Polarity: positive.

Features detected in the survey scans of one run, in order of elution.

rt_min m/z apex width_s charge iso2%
3.65 331.203 6.1e3 3 1 -
3.65 921.908 4.5e3 3 - -
3.65 788.682 4.0e3 3 2 -
3.65 768.251 3.3e3 3 3 -
3.66 768.258 4.3e3 4 3 -
3.66 922.105 4.1e3 3 - -
3.66 126.989 3.8e3 39 - -
3.66 922.306 3.0e3 3 - -
3.66 703.575 6.3e3 21 - -
3.66 921.704 3.6e3 3 - -
3.67 371.265 3.5e3 21 - -
3.67 917.294 3.1e3 3 - -
3.68 917.094 3.0e3 3 - -
3.68 884.679 1.3e4 3 - -
3.68 737.397 1.2e4 3 - -
3.68 884.478 1.1e4 2 - -
3.68 884.880 1.1e4 3 - -
3.68 272.933 9.6e3 58 - -
3.68 737.235 8.9e3 3 3 -
3.68 885.082 7.4e3 3 - -
3.68 737.067 5.0e3 2 - -
3.68 884.276 4.1e3 3 - -
3.68 885.278 4.1e3 3 - -
3.68 711.896 3.4e3 2 - -
3.69 737.403 1.1e4 3 - -
3.69 737.738 6.4e3 3 - -
3.70 416.352 5.6e3 3 - -
3.71 950.439 2.9e3 2 2 -
3.71 593.332 1.1e4 3 1 -
3.71 726.645 3.9e3 3 2 -
3.72 815.238 3.0e3 2 - -
3.73 815.041 4.5e3 3 - -
3.73 814.842 5.2e3 3 - -
3.73 814.639 3.9e3 2 - -
3.75 884.672 4.4e3 3 - -
3.75 759.573 5.4e3 9 - -
3.75 398.767 3.4e3 4 - -
3.76 326.084 1.6e4 3 1 32
3.76 264.121 5.1e3 3 - -
3.76 837.454 4.8e3 2 - -
3.76 837.254 3.8e3 3 - -
3.77 837.656 3.7e3 3 - -
3.77 929.073 3.0e3 2 - -
3.77 773.163 5.6e3 3 2 -
3.77 788.751 4.7e3 3 3 -
3.77 789.259 4.1e3 3 - -
3.77 853.456 4.0e3 3 - -
3.77 765.404 3.6e3 2 3 -
3.77 658.777 3.3e3 3 - -
3.78 761.583 2.2e4 3 1 -
3.78 914.694 2.0e4 3 - -
3.78 913.691 1.8e4 3 - -
3.78 768.239 1.1e4 3 3 -
3.78 921.886 1.1e4 3 - -
3.78 921.685 1.1e4 3 - -
3.78 946.501 8.7e3 3 - -
3.78 921.481 8.4e3 3 1 -
3.78 922.086 8.0e3 2 - -
3.78 946.704 7.3e3 3 - -
3.78 788.921 6.4e3 3 2 -
3.78 946.304 6.1e3 3 1 -
3.78 910.922 5.3e3 3 2 -
3.78 918.491 5.0e3 3 - -
3.78 946.904 4.8e3 3 - -
3.78 918.896 4.1e3 3 - -
3.78 772.915 3.9e3 3 2 -
3.78 853.655 3.8e3 3 - -
3.78 653.212 3.7e3 3 - -
3.78 893.246 3.6e3 4 - -
3.78 767.904 3.5e3 3 - -
3.78 929.478 3.4e3 3 - -
3.78 653.358 3.4e3 3 - -
3.78 918.292 3.3e3 3 - -
3.78 947.099 3.2e3 2 - -
3.78 921.290 3.2e3 2 - -
3.78 853.259 3.2e3 3 - -
3.78 934.010 3.1e3 3 - -
3.78 747.405 3.0e3 3 - -
3.78 768.070 8.2e3 3 3 -
3.78 765.576 5.1e3 3 3 -
3.78 918.686 4.6e3 3 - -
3.78 658.633 3.8e3 3 - -
3.78 922.285 3.8e3 3 - -
3.78 892.991 3.8e3 3 2 -
3.78 658.491 3.3e3 3 - -
3.78 747.211 3.1e3 2 - -
3.79 921.275 3.3e3 3 - -
3.79 929.273 3.0e3 2 - -
3.79 653.069 3.0e3 3 - -
3.79 401.115 3.0e3 3 - -
3.79 385.147 2.2e4 3 1 -
3.80 219.896 3.0e3 10 - -
3.80 257.979 6.0e3 3 - -
3.80 236.999 3.2e3 32 - -
3.82 732.552 3.9e3 22 1 -
3.82 398.761 4.3e3 20 - -
3.82 204.175 3.7e3 3 - -
3.82 129.979 3.1e3 74 - -
3.83 844.451 1.6e4 3 - -
3.83 758.569 1.5e4 25 1 -
3.83 676.798 7.5e3 3 2 -
3.83 851.642 5.0e3 2 - -
3.83 844.250 1.9e4 3 1 -
3.83 844.051 1.6e4 3 1 -
3.83 844.653 1.0e4 3 - -
3.83 843.852 7.2e3 3 1 -
3.83 657.823 5.2e3 3 2 -
3.83 851.839 4.3e3 2 - -
3.83 852.045 3.2e3 4 - -
3.83 852.249 3.0e3 2 - -
3.84 315.178 3.5e3 4 - -
3.85 962.454 3.6e3 3 - -
3.85 785.043 3.2e3 2 - -
3.86 239.966 1.0e4 6 - -
3.86 866.870 1.2e4 3 - -
3.86 867.267 6.7e3 2 - -
3.86 282.903 3.7e3 3 - -
3.87 866.668 9.8e3 3 - -
3.87 866.467 5.2e3 3 1 -
3.87 257.975 6.5e3 11 - -
3.88 867.066 9.2e3 3 - -
3.88 783.564 3.5e3 9 - -
3.90 231.907 6.3e3 9 - -
3.90 400.271 3.1e3 24 - -
3.91 781.553 3.4e3 15 - -
3.93 784.582 6.5e3 23 - -
3.93 412.778 3.2e3 15 - -
3.93 760.583 2.2e4 26 - -
3.93 780.550 5.5e3 21 - -
3.94 399.770 5.7e3 27 - -
3.94 908.736 4.2e3 3 2 -
3.94 962.658 3.0e3 2 - -
3.95 908.999 3.9e3 2 - -
3.95 412.777 3.8e3 17 - -
3.96 786.599 1.2e4 25 - -
3.96 785.596 5.3e3 7 - -
3.96 785.712 4.5e3 2 - -
3.96 783.573 4.1e3 5 - -
3.96 806.566 3.7e3 9 - -
3.96 813.674 3.3e3 4 - -
3.97 782.565 8.6e3 26 1 -
3.98 808.580 5.0e3 15 - -
3.98 282.907 3.7e3 7 - -
3.99 810.597 4.1e3 13 - -
3.99 219.899 3.1e3 3 - -
4.00 787.601 5.8e3 21 - -
4.00 797.165 3.3e3 3 - -
4.00 788.615 3.2e3 10 - -
4.00 889.292 3.0e3 2 - -
4.01 101.951 7.8e3 1 - -
4.01 280.099 6.6e3 2 - -
4.02 231.911 6.6e3 3 - -
4.02 257.979 5.5e3 6 - -
4.02 169.046 4.2e3 12 - -
4.06 366.140 4.0e3 16 - -
4.07 846.782 3.0e3 2 3 -
4.08 846.945 4.6e3 3 - -
4.08 512.197 3.4e3 18 - -
4.08 856.448 1.1e4 3 - -
4.08 784.578 4.1e3 5 - -
4.08 847.280 3.0e3 4 - -
4.09 983.847 2.0e4 3 - -
4.09 785.582 4.4e3 4 - -
4.09 781.671 1.3e4 3 - -
4.09 984.588 3.6e3 3 - -
4.10 888.055 4.5e3 3 - -
4.12 788.609 3.7e3 4 - -
4.13 282.907 3.0e3 4 - -
4.13 299.110 6.1e3 3 - -
4.13 296.118 4.0e3 3 - -
4.14 813.685 3.5e3 7 - -
4.14 859.640 3.2e3 5 - -
4.15 808.582 5.5e3 8 1 -
4.15 990.998 5.3e3 5 - -
4.15 788.619 3.1e3 5 - -
4.15 988.944 9.6e3 4 1 -
4.15 933.780 8.4e3 3 - -
4.15 989.058 5.3e3 4 - -
4.15 783.567 3.9e3 6 - -
4.15 858.579 3.3e3 3 - -
4.16 988.822 1.4e4 4 - -
4.16 990.878 7.1e3 4 - -
4.16 934.055 5.1e3 3 - -
4.16 990.765 4.8e3 3 - -
4.16 992.114 4.7e3 4 - -
4.16 932.835 4.4e3 3 - -
4.16 993.287 3.4e3 3 - -
4.16 989.882 4.9e3 3 - -
4.16 991.237 4.9e3 3 - -
4.16 780.551 4.4e3 5 - -
4.19 948.821 7.8e3 3 - -
4.19 393.223 3.5e3 5 - -
4.20 856.327 3.4e3 3 - -
4.21 487.156 3.4e3 3 - -
4.21 282.903 3.2e3 4 - -
4.21 282.907 3.8e3 7 - -
4.21 357.136 3.3e3 5 - -
4.22 787.605 3.3e3 5 - -
4.23 266.174 4.2e3 3 - -
4.24 857.328 3.8e3 2 - -
4.24 219.896 3.5e3 19 - -
4.25 216.950 3.1e3 6 - -
4.25 307.178 6.2e3 3 - -
4.26 314.136 5.1e3 3 - -
4.26 147.039 2.9e3 4 - -
4.27 292.073 3.4e3 2 - -
4.28 479.142 2.2e4 3 1 106
4.28 439.162 3.8e3 3 - -
4.29 290.074 7.3e3 4 - -
4.29 292.069 3.5e3 2 - -
4.29 202.215 6.6e3 3 - -
4.31 353.229 3.5e3 3 - -
4.32 257.975 5.1e3 8 - -
4.32 282.903 3.7e3 3 - -
4.35 918.309 8.7e3 5 - -
4.35 262.236 6.4e3 3 - -
4.35 761.589 3.5e3 11 - -
4.35 199.184 8.2e3 4 - -
4.36 918.492 5.2e3 3 - -
4.36 841.949 3.4e3 3 - -
4.38 257.979 5.4e3 3 - -
4.39 255.942 1.5e4 5 - -
4.39 226.215 3.2e3 3 - -
4.40 245.138 6.7e3 4 - -
4.40 244.225 3.1e3 3 - -
4.40 246.151 8.9e3 4 - -
4.40 163.075 3.9e3 3 - -
4.41 257.975 5.3e3 2 1 -
4.41 216.101 3.1e3 2 - -
4.43 257.979 5.5e3 2 - -
4.43 210.185 3.2e3 3 - -
4.43 885.599 3.2e3 3 - -
4.44 282.903 3.9e3 6 - -
4.46 282.907 4.1e3 4 - -
4.46 216.950 3.5e3 31 - -
4.47 219.896 4.0e3 20 - -
4.47 761.573 3.1e3 2 - -
4.48 239.966 9.5e3 32 - -
4.48 901.833 6.3e3 4 - -
4.48 901.957 5.1e3 4 - -
4.48 902.076 3.7e3 3 - -
4.49 901.706 5.8e3 3 - -
4.49 901.583 4.8e3 3 2 -
4.51 192.137 3.0e3 4 - -
4.51 198.940 1.4e4 96 - -
4.51 273.955 1.1e4 70 - -
4.52 239.969 9.7e3 4 1 -
4.52 257.979 5.4e3 4 - -
4.52 927.469 4.5e3 3 - -
4.52 126.989 4.1e3 22 - -
4.53 927.347 4.7e3 4 - -
4.53 927.093 3.3e3 5 2 -
4.53 927.210 4.7e3 3 - -
4.54 70.013 3.2e3 112 - -
4.55 948.818 3.1e3 2 - -
4.56 215.092 4.9e3 57 - -
4.56 557.220 4.8e3 3 1 -
4.60 287.173 1.0e4 3 1 -
4.63 367.136 8.4e3 3 1 -
4.64 250.177 1.1e4 7 - -
4.64 282.907 4.7e3 10 - -
4.64 627.534 3.3e3 17 - -
4.66 177.953 3.0e3 74 - -
4.66 279.092 1.1e4 248 - -
4.66 301.075 4.0e3 51 - -
4.67 362.194 5.5e3 3 - -
4.68 257.975 5.3e3 13 1 -
4.69 271.188 9.5e3 2 - -
4.69 176.971 3.3e3 110 - -
4.70 219.896 4.0e3 10 - -
4.71 282.903 4.3e3 4 - -
4.71 247.179 3.5e3 3 - -
4.72 344.213 4.4e3 3 - -
4.72 761.585 3.9e3 16 - -
4.73 308.124 5.4e3 3 - -
4.75 147.035 2.9e3 25 - -
4.75 156.041 5.6e3 262 - -
4.78 359.289 7.2e3 3 - -
4.78 165.046 4.6e3 131 - -
4.78 236.999 3.5e3 51 - -
4.78 260.925 3.1e3 76 - -
4.79 282.907 4.4e3 2 - -
4.80 167.549 3.2e3 62 - -
4.83 353.157 4.9e3 3 - -
4.83 272.933 1.1e4 53 - -
4.83 231.910 6.3e3 2 - -
4.83 257.975 5.0e3 3 - -
4.84 219.899 4.5e3 5 - -
4.86 309.132 9.0e3 3 1 -
4.86 365.278 4.7e3 3 - -
4.86 255.157 3.8e3 3 - -
4.87 282.907 4.3e3 3 - -
4.87 82.014 4.3e3 252 - -
4.88 272.936 1.0e4 3 - -
4.88 231.907 6.7e3 96 - -
4.89 350.140 3.1e3 3 - -
4.89 219.896 4.2e3 11 - -
4.90 256.263 3.5e3 3 - -
4.90 171.139 3.3e3 4 - -
4.91 130.967 2.2e4 159 - -
4.91 184.002 1.2e4 119 - -
4.91 171.992 4.0e3 104 - -
4.92 208.943 4.7e3 146 - -
4.92 90.526 4.5e3 49 - -
4.92 257.979 5.5e3 10 - -
4.93 257.975 5.0e3 3 - -
4.93 282.903 4.6e3 9 - -
4.93 318.298 3.9e3 3 - -
4.94 218.151 4.5e3 112 - -
4.95 239.966 1.1e4 26 - -
4.96 344.220 6.0e3 3 1 -
4.96 282.907 4.9e3 5 - -
4.97 614.182 3.1e3 4 1 -
4.97 249.918 3.1e3 11 - -
4.98 288.291 1.2e4 7 1 -
4.98 245.080 5.2e3 3 - -
4.98 358.228 3.3e3 3 - -
4.99 385.305 7.8e3 3 1 -
5.01 88.953 1.8e4 2 - -
5.01 194.154 1.0e4 243 - -
5.01 151.035 7.8e3 109 - -
5.01 280.097 7.0e3 2 - -
5.01 100.113 4.2e3 1 - -
5.02 167.012 1.9e4 124 - -
5.02 169.046 5.5e3 58 - -
5.02 255.945 2.0e4 68 - -
5.03 272.257 1.1e4 3 1 -
5.03 236.999 3.1e3 5 - -
5.03 254.249 7.3e3 3 1 -
5.06 239.966 1.2e4 50 - -
5.06 232.927 1.0e4 244 - -
5.07 158.961 8.6e3 125 - -
5.07 272.933 1.0e4 12 - -
5.08 465.344 9.3e3 3 1 -
5.08 129.979 3.6e3 127 - -
5.10 443.233 6.0e3 3 1 -
5.10 318.105 6.8e3 4 1 51
5.11 215.158 2.2e4 3 - -
5.11 491.229 1.7e4 3 1 54
5.11 535.205 9.0e3 3 1 108
5.11 244.264 4.6e3 2 1 -
5.11 154.004 3.2e3 93 - -
5.12 90.526 4.8e3 11 - -
5.13 112.978 1.4e4 124 - -
5.13 257.979 4.6e3 4 - -
5.14 254.249 1.8e4 3 1 -
5.14 344.874 4.1e3 220 - -
5.16 126.989 4.8e3 106 - -
5.16 348.213 4.3e3 3 1 -
5.17 214.252 1.2e4 3 1 -
5.17 350.986 4.2e3 5 - -
5.17 348.989 4.3e3 5 - -
5.18 219.896 4.3e3 55 - -
5.19 419.240 4.2e3 3 1 -
5.19 257.975 5.1e3 13 - -
5.19 786.602 4.2e3 6 - -
5.20 256.299 6.1e3 4 - -
5.20 288.291 5.6e3 3 - -
5.20 216.950 3.6e3 53 - -
5.20 236.999 3.1e3 16 - -
5.21 301.076 3.3e3 26 - -
5.22 147.035 2.9e3 47 - -
5.23 228.267 4.0e3 4 - -
5.23 272.933 1.1e4 33 - -
5.23 344.279 9.5e3 3 1 -
5.25 169.046 5.4e3 15 - -
5.27 238.216 5.4e3 3 - -
5.28 256.954 3.9e3 41 - -
5.29 134.117 8.7e3 125 - -
5.29 839.259 4.4e3 3 1 -
5.29 847.253 3.1e3 3 - -
5.29 839.856 3.0e3 3 - -
5.29 839.461 5.8e3 3 - -
5.29 839.660 5.1e3 3 - -
5.29 839.863 3.6e3 3 - -
5.30 847.053 3.4e3 3 - -
5.30 761.592 3.7e3 3 1 -
5.31 225.911 3.1e3 17 - -
5.33 298.274 1.5e4 3 1 -
5.33 174.127 1.4e4 3 1 -
5.33 320.255 6.9e3 3 1 -
5.33 369.311 5.5e3 2 1 -
5.33 225.908 3.0e3 2 - -
5.34 209.189 4.4e3 5 - -
5.34 168.028 3.6e3 2 - -
5.35 324.235 1.5e4 3 1 6
5.35 282.907 4.8e3 2 - -
5.36 219.899 3.9e3 3 - -
5.37 215.092 4.9e3 69 - -
5.37 168.023 3.2e3 77 - -
5.38 257.975 4.8e3 13 - -
5.39 255.945 1.9e4 41 - -
5.39 627.531 4.2e3 47 - -
5.40 453.168 6.6e3 7 1 -
5.41 437.192 1.9e4 4 1 4
5.41 415.211 6.1e3 4 1 -
5.41 438.194 4.2e3 5 1 -
5.41 514.316 3.8e3 4 1 -
5.44 362.173 4.7e3 3 - -
5.44 230.119 5.3e3 3 2 -
